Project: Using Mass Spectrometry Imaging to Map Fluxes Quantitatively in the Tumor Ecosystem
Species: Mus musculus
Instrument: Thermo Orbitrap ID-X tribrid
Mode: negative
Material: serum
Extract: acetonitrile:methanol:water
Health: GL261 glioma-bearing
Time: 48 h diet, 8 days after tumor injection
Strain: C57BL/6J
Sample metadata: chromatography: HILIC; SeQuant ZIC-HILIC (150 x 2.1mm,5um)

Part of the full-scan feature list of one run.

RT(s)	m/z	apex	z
323	259.121	4.9e3	-
323	332.126	4.4e3	-
323	353.037	3.6e3	-
323	114.902	2.9e3	-
325	337.064	4.0e4	1
325	187.109	3.4e4	-
325	227.202	3.3e4	-
325	97.004	1.5e4	-
325	114.031	1.5e4	-
325	214.834	1.5e4	-
325	170.059	1.0e4	-
325	165.042	8.5e3	-
325	368.125	7.8e3	-
325	159.066	6.3e3	-
325	130.931	6.1e3	-
325	101.061	5.2e3	-
325	166.044	5.1e3	-
325	119.051	4.9e3	-
325	189.115	4.8e3	-
325	203.834	4.2e3	-
325	473.126	4.1e3	-
325	160.061	3.3e3	-
325	241.019	3.1e3	-
325	149.061	2.8e3	-
325	526.170	2.6e3	-
327	338.112	1.3e5	1
327	354.033	8.7e4	1
327	315.082	8.1e4	1
327	134.866	4.1e4	-
327	360.094	4.0e4	1
327	170.058	3.8e4	-
327	193.014	2.1e4	-
327	165.041	2.0e4	1
327	202.051	1.6e4	-
327	157.041	1.4e4	-
327	93.035	9.7e3	-
327	253.220	8.5e3	-
327	476.187	8.3e3	-
327	518.138	7.9e3	1
327	167.047	7.1e3	-
327	220.032	6.5e3	-
327	158.034	6.3e3	-
327	222.098	6.3e3	-
327	391.155	6.2e3	-
327	171.141	5.9e3	-
327	169.054	5.8e3	-
327	168.050	5.8e3	-
327	341.173	5.4e3	-
327	158.036	4.7e3	-
327	318.142	4.4e3	-
327	168.052	4.4e3	-
327	220.035	4.1e3	-
327	284.125	3.6e3	-
327	222.101	3.5e3	-
327	127.040	3.0e3	-
327	314.119	2.9e3	-
330	125.900	1.1e5	-
330	383.124	3.7e4	1
330	114.032	2.1e4	-
330	163.040	2.0e4	-
330	202.049	1.8e4	-
330	119.050	1.8e4	-
330	284.270	1.2e4	-
330	212.837	9.5e3	-
330	308.099	8.7e3	-
330	163.042	7.0e3	-
330	175.020	5.3e3	-
330	96.985	3.9e3	-
330	129.092	3.9e3	-
330	432.010	3.3e3	-
330	351.312	2.7e3	-
330	159.920	2.6e3	-
332	114.936	7.4e3	-
332	158.119	3.7e3	-
332	107.934	3.5e3	-
332	116.934	3.0e3	-
332	212.982	2.7e3	-
332	132.929	2.6e3	-
334	255.226	9.6e3	-
334	355.051	7.0e3	-
334	176.024	6.8e3	-
334	216.833	4.6e3	-
334	94.979	4.4e3	-
334	87.045	3.7e3	-
334	194.871	3.5e3	-
334	182.991	3.3e3	-
334	92.022	3.2e3	-
334	158.120	3.1e3	-
336	132.868	1.3e5	-
336	87.009	1.1e5	1
336	351.058	1.0e5	1
336	174.018	9.2e4	-
336	90.019	2.7e4	-
336	354.068	2.2e4	-
336	212.835	1.8e4	-
336	355.071	1.3e4	-
336	363.098	1.3e4	-
336	356.074	1.3e4	-
336	105.936	1.1e4	-
336	119.017	9.7e3	-
336	127.897	9.0e3	-
336	359.043	8.8e3	-
336	178.040	7.9e3	-
336	216.830	7.0e3	-
336	238.020	6.9e3	-
336	365.064	6.2e3	-
336	137.967	6.1e3	-
336	362.997	5.2e3	-
336	253.002	5.1e3	-
336	269.251	5.1e3	-
336	116.007	4.7e3	-
336	196.867	4.0e3	-
336	359.987	3.7e3	-
336	242.997	3.6e3	-
336	355.980	3.6e3	-
336	367.053	3.4e3	-
336	362.053	3.4e3	-
336	205.162	3.3e3	-
336	259.022	3.1e3	-
338	134.866	1.3e5	-
338	90.028	1.1e5	-
338	357.078	9.4e4	1
338	115.004	5.3e4	1
338	136.863	1.8e4	-
338	356.977	1.5e4	1
338	373.040	1.2e4	-
338	360.088	9.6e3	-
338	241.220	9.5e3	-
338	434.954	5.5e3	-
338	238.023	5.2e3	-
338	183.049	5.0e3	-
338	362.094	4.8e3	-
338	361.091	4.5e3	-
338	159.067	4.2e3	-
338	234.992	3.7e3	-
338	183.051	3.5e3	-
338	373.072	3.4e3	-
338	77.970	3.0e3	-
338	244.041	2.9e3	-
338	197.007	2.8e3	-
338	337.000	2.7e3	-
338	118.014	2.6e3	-
340	102.056	5.1e4	-
340	96.978	3.2e4	-
340	175.030	2.8e4	-
340	182.075	1.6e4	-
340	181.050	1.4e4	-
340	184.082	9.3e3	-
340	330.980	7.5e3	-
340	255.242	6.5e3	-
340	213.186	6.1e3	-
340	253.005	5.1e3	-
340	257.240	4.7e3	-
340	175.033	4.4e3	-
340	228.205	3.7e3	-
340	503.212	2.9e3	-
340	185.118	2.8e3	-
340	220.149	2.5e3	-
342	95.980	6.5e4	-
342	183.078	1.1e4	-
342	232.927	1.1e4	-
342	77.970	8.6e3	-
342	184.084	6.9e3	-
342	182.077	6.4e3	-
342	187.092	6.2e3	-
342	288.121	5.7e3	-
342	363.023	5.7e3	-
342	158.127	5.0e3	-
342	281.027	4.1e3	-
342	185.084	3.1e3	-
342	312.901	3.1e3	-
342	294.182	3.1e3	-
342	406.903	2.8e3	-
345	232.925	6.1e4	1
345	292.892	2.8e4	-
345	310.903	1.7e4	-
345	194.940	1.5e4	-
345	96.960	1.4e4	-
345	173.958	1.3e4	-
345	173.093	1.1e4	-
345	155.947	1.1e4	-
345	75.962	1.1e4	-
345	414.877	1.0e4	1
345	194.906	8.1e3	-
345	181.073	7.7e3	-
345	235.954	7.4e3	-
345	176.929	5.5e3	-
345	235.956	5.5e3	-
345	294.890	5.0e3	-
345	233.924	4.7e3	-
345	293.891	4.2e3	-
345	366.035	3.9e3	-
345	236.929	3.6e3	-
345	332.884	3.6e3	-
345	337.899	3.4e3	-
345	473.848	3.4e3	-
345	311.902	3.3e3	-
345	227.106	3.2e3	-
345	395.869	2.5e3	-
347	166.055	1.2e5	1
